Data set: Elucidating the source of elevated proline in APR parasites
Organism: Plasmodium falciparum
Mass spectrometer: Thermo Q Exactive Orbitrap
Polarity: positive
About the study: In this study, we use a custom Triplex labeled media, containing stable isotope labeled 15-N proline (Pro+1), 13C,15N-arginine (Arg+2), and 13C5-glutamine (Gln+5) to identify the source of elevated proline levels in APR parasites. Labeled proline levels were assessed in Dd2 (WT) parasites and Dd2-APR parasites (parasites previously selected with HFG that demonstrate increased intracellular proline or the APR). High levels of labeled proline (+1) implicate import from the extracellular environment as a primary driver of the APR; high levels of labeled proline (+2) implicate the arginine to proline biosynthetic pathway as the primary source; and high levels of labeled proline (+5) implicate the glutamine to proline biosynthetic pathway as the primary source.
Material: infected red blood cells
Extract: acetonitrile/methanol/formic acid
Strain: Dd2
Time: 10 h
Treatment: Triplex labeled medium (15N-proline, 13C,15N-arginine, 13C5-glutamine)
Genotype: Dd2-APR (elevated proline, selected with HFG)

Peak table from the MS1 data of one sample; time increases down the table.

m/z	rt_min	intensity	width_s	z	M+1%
183.996	7.51	4.0e5	2	-	-
276.845	7.51	2.7e5	9	-	-
452.771	7.51	2.2e5	2	-	-
741.532	7.51	2.1e5	7	1	46
198.876	7.52	1.1e6	7	-	-
258.900	7.52	8.6e5	5	-	-
264.866	7.52	5.2e5	5	-	-
544.318	7.52	4.3e5	3	1	31
430.789	7.52	4.2e5	9	-	-
354.793	7.52	3.6e5	3	-	-
179.983	7.52	2.2e5	2	-	-
468.745	7.52	2.2e5	6	-	-
332.811	7.52	8.1e5	6	-	-
348.827	7.52	4.0e5	4	-	-
446.763	7.52	3.2e5	6	-	-
438.755	7.52	3.1e5	3	-	-
432.788	7.52	2.8e5	5	-	-
302.822	7.52	1.9e5	5	-	-
334.809	7.52	1.9e5	4	-	-
470.744	7.52	1.8e5	3	-	-
532.318	7.53	7.8e5	6	1	32
454.729	7.53	4.3e5	4	-	-
292.819	7.53	2.4e5	6	-	-
277.105	7.53	1.7e5	11	-	-
386.783	7.53	2.3e5	4	-	-
312.827	7.53	2.1e5	7	-	-
416.773	7.53	2.1e5	5	-	-
522.717	7.53	2.0e5	3	-	-
280.840	7.54	1.2e6	4	-	-
364.801	7.54	9.4e5	4	-	-
448.763	7.54	5.5e5	3	-	-
370.767	7.54	5.1e5	5	-	-
358.835	7.54	3.9e5	4	-	-
402.757	7.54	3.4e5	3	-	-
282.838	7.54	3.1e5	4	-	-
296.814	7.54	1.4e6	3	-	-
176.894	7.54	1.2e6	6	-	-
380.775	7.54	9.3e5	3	-	-
348.785	7.54	6.4e5	5	-	-
386.741	7.54	5.0e5	3	-	-
298.812	7.54	4.1e5	3	-	-
458.771	7.54	3.7e5	3	-	-
382.773	7.54	3.0e5	3	-	-
366.799	7.54	2.8e5	3	-	-
426.823	7.54	2.6e5	4	-	-
318.796	7.54	2.3e5	3	-	-
252.046	7.54	2.2e5	6	1	16
350.783	7.54	1.9e5	4	-	-
444.795	7.54	1.7e5	3	-	-
310.829	7.55	9.7e5	6	-	-
442.797	7.55	4.6e5	3	-	-
470.703	7.55	3.2e5	3	-	-
526.759	7.55	3.0e5	3	-	-
542.733	7.55	3.0e5	2	-	-
112.896	7.55	3.0e5	4	-	-
192.911	7.55	2.6e5	5	-	-
538.690	7.55	2.5e5	3	-	-
464.737	7.55	2.5e5	3	-	-
494.362	7.55	2.4e5	5	1	33
418.731	7.55	2.3e5	3	-	-
374.809	7.55	2.2e5	3	-	-
532.725	7.55	2.0e5	3	-	-
510.785	7.55	1.9e5	3	-	-
484.719	7.55	1.9e5	5	-	-
388.739	7.55	1.8e5	4	-	-
553.266	7.55	3.0e5	6	-	-
616.686	7.55	1.9e5	3	-	-
216.849	7.55	3.1e5	5	-	-
106.069	7.56	9.3e5	1	-	-
514.307	7.56	2.9e5	6	1	27
424.860	7.56	1.9e5	3	-	-
268.855	7.56	1.7e5	3	-	-
350.907	7.57	6.2e5	3	-	-
334.933	7.57	6.0e5	4	-	-
120.066	7.57	3.3e5	6	-	-
644.274	7.57	2.4e5	3	1	33
352.905	7.57	1.9e5	3	-	-
345.890	7.57	1.9e5	4	-	-
552.263	7.57	1.1e6	5	-	-
195.978	7.57	9.8e5	4	1	5
223.973	7.57	8.7e5	3	1	7
104.107	7.57	6.3e5	8	-	-
261.929	7.57	5.6e5	3	-	-
554.260	7.57	4.6e5	6	-	-
230.988	7.57	4.3e5	3	-	-
268.943	7.57	4.3e5	3	-	-
207.999	7.57	3.8e5	3	-	-
402.878	7.57	3.7e5	3	-	-
522.357	7.57	3.3e5	4	1	33
386.904	7.57	3.3e5	4	-	-
84.044	7.57	2.9e5	4	-	-
348.949	7.57	2.9e5	3	-	-
318.959	7.57	2.5e5	3	-	-
364.923	7.57	2.2e5	3	-	-
329.916	7.57	2.0e5	4	-	-
134.064	7.57	2.0e5	4	-	-
252.969	7.57	1.9e5	3	-	-
213.016	7.58	1.3e6	3	-	-
106.069	7.58	1.3e6	3	-	-
250.971	7.58	1.2e6	3	-	-
